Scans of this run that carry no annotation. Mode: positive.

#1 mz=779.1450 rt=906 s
MZ = [111.122, 123.038, 150.092, 219.202, 396.376, 410.784, 455.786, 540.356, 541.330, 543.141, 580.900, 648.777, 696.965, 736.972, 744.505];
intensity = [100, 42, 58, 44, 48, 58, 40, 66, 40, 56, 50, 50, 66, 38, 98];

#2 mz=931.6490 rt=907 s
MZ = [207.142, 251.176, 293.713, 464.800, 699.326, 759.443, 791.766, 801.839, 830.915, 851.861, 861.653, 931.645];
intensity = [1, 1, 3, 1, 1, 2, 3, 1, 1, 1, 2, 100];

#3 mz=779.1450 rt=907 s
MZ = [71.084, 117.090, 243.933, 395.922, 446.143, 505.843, 532.043, 542.204, 615.290, 670.567, 695.512, 734.513];
intensity = [44, 93, 49, 66, 83, 46, 44, 49, 56, 73, 100, 68];

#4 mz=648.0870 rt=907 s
MZ = [207.919, 259.021, 324.968, 393.220, 408.713, 510.406, 515.530, 564.748, 593.378, 612.861, 625.057];
intensity = [33, 35, 29, 29, 100, 70, 49, 29, 54, 40, 60];

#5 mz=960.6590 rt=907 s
MZ = [277.032, 355.029, 430.287, 449.441, 494.723, 619.011, 648.756, 801.646, 824.539, 876.875, 877.676, 888.013, 920.963];
intensity = [76, 100, 70, 82, 58, 76, 61, 61, 85, 61, 55, 73, 73];

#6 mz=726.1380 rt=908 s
MZ = [191.950, 251.154, 281.040, 355.341, 402.202, 453.334, 475.010, 505.095, 558.375, 584.132, 612.919, 613.492, 656.921, 685.415, 685.441, 686.428, 686.449, 687.037, 726.144];
intensity = [26, 33, 19, 28, 18, 18, 25, 30, 19, 35, 18, 21, 37, 54, 100, 37, 18, 25, 83];

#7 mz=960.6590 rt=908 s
MZ = [289.193, 429.287, 657.094, 687.528, 706.263, 792.957, 795.704, 828.925, 879.747, 925.754, 930.504, 960.650];
intensity = [8, 13, 18, 13, 8, 11, 9, 10, 8, 10, 8, 100];

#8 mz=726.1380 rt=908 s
MZ = [118.095, 148.068, 174.119, 214.134, 448.344, 467.061, 484.461, 503.340, 505.327, 552.986, 555.331, 561.360, 606.048, 625.266, 644.957, 685.428, 685.458, 686.436, 726.146];
intensity = [7, 7, 7, 9, 10, 7, 15, 16, 7, 8, 9, 9, 9, 7, 9, 28, 19, 10, 100];

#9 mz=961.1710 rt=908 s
MZ = [275.131, 511.326, 526.198, 609.913, 762.427, 825.553, 833.574, 870.542, 915.043, 942.068, 961.165];
intensity = [3, 3, 3, 5, 3, 4, 6, 3, 4, 3, 100];

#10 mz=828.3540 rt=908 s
MZ = [107.977, 331.217, 698.790, 727.771, 729.734, 766.092, 780.520, 783.933, 793.135, 794.206, 802.747, 813.526];
intensity = [92, 56, 50, 72, 100, 58, 56, 50, 58, 50, 64, 58];

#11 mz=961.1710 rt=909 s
MZ = [175.038, 296.975, 551.372, 592.314, 612.419, 617.825, 699.736, 732.938, 805.030, 807.640, 842.579, 956.623, 961.158];
intensity = [4, 3, 4, 3, 3, 3, 3, 5, 5, 6, 3, 3, 100];

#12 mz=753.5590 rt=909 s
MZ = [85.099, 107.968, 173.155, 289.241, 290.211, 311.301, 311.312, 376.074, 449.373, 450.355, 722.164];
intensity = [22, 19, 38, 23, 100, 51, 35, 35, 26, 23, 19];

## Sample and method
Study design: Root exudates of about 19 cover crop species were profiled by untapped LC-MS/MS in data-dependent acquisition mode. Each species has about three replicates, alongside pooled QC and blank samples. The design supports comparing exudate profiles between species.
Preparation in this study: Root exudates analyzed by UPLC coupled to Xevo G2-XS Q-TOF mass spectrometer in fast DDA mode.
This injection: run type: pooled QC
Title: CoverCrop RootExudates LCMS/MS DDA
